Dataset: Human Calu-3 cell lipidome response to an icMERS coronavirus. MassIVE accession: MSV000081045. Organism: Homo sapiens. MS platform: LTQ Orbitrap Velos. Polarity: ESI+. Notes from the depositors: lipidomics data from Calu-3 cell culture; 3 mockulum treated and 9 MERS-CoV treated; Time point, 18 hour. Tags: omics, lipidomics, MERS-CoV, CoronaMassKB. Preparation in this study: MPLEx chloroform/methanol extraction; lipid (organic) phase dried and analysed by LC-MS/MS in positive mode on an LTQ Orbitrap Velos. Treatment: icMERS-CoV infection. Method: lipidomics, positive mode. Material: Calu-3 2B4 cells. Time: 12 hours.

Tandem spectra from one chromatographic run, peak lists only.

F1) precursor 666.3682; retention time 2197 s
213.1642 12
215.1436 24
223.0524 35
243.1749 11
271.2062 60
279.1148 79
335.1778 95
433.1548 58
453.1236 77
509.1862 398
565.2488 135
621.3107 999

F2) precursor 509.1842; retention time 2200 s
223.0138 118
241.0255 12
279.0946 82
297.1078 16
397.1125 43
453.1391 999

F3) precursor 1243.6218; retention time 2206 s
434.2684 31
509.3433 20
510.2260 63
567.3869 22
621.3284 748
622.4583 999
623.3836 636
885.9595 12
891.3069 18
905.4399 20
913.6139 21
1083.2992 25
1240.5789 11

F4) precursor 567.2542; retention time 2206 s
215.1434 137
216.1466 130
223.0521 164
224.0556 132
271.2063 129
272.2094 198
273.2123 178
279.1146 184
280.1181 246
281.1204 169
336.1804 149
337.1831 162
378.0960 124
454.1278 167
455.1291 274
510.1888 327
511.1920 999
567.2545 887

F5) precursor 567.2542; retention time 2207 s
215.0319 15
216.0842 18
241.2312 15
242.2363 14
271.1569 30
272.1697 43
273.1686 37
279.1562 17
280.0602 28
281.0967 16
335.1141 46
336.1612 73
337.1582 66
454.1449 27
455.1889 42
509.2094 23
510.3036 279
511.2231 999

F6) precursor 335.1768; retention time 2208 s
159.0420 23
193.0281 19
204.9990 33
213.1320 33
215.1105 79
222.9772 224
231.1266 27
243.1117 392
249.0645 18
253.2137 35
255.1772 26
269.0961 24
271.1525 345
277.0884 116
279.0649 999
281.1552 87
283.1918 36
317.2595 73

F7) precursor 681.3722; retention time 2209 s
183.9989 211
199.2322 19
263.2579 18
400.9837 32
500.4584 19
512.2915 32
527.5467 18
581.6859 18
583.6528 36
596.5768 23
605.0349 22
621.4193 999
622.4269 276
634.7490 17
639.5068 18
662.8846 24
663.5480 44
672.8814 37

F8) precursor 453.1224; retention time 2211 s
223.0865 281
241.0820 31
279.1202 78
297.1620 17
397.1199 999

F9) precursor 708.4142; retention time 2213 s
184.0812 462
319.3295 82
359.2323 37
364.3920 63
390.3978 77
398.7700 33
409.0225 37
495.3855 37
579.4056 51
589.6567 34
621.3676 999
623.5428 33
646.8184 47
648.3240 62
672.5284 38
690.6749 104
691.7114 310
706.6646 43

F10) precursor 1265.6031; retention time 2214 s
643.3716 600
644.3555 999
645.3558 605

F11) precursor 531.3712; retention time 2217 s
149.0534 75
179.0455 59
281.1534 56
405.6785 87
415.4926 57
441.4441 58
449.1569 100
459.4286 83
471.3792 115
475.4633 220
476.5071 64
487.5267 169
488.4905 467
495.5436 111
496.5287 268
501.9457 109
513.4010 999
514.4461 278

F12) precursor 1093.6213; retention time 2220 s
248.9521 86
305.1624 110
361.1683 402
417.2147 315
473.2793 999
474.0571 15
565.4011 14
621.3341 340
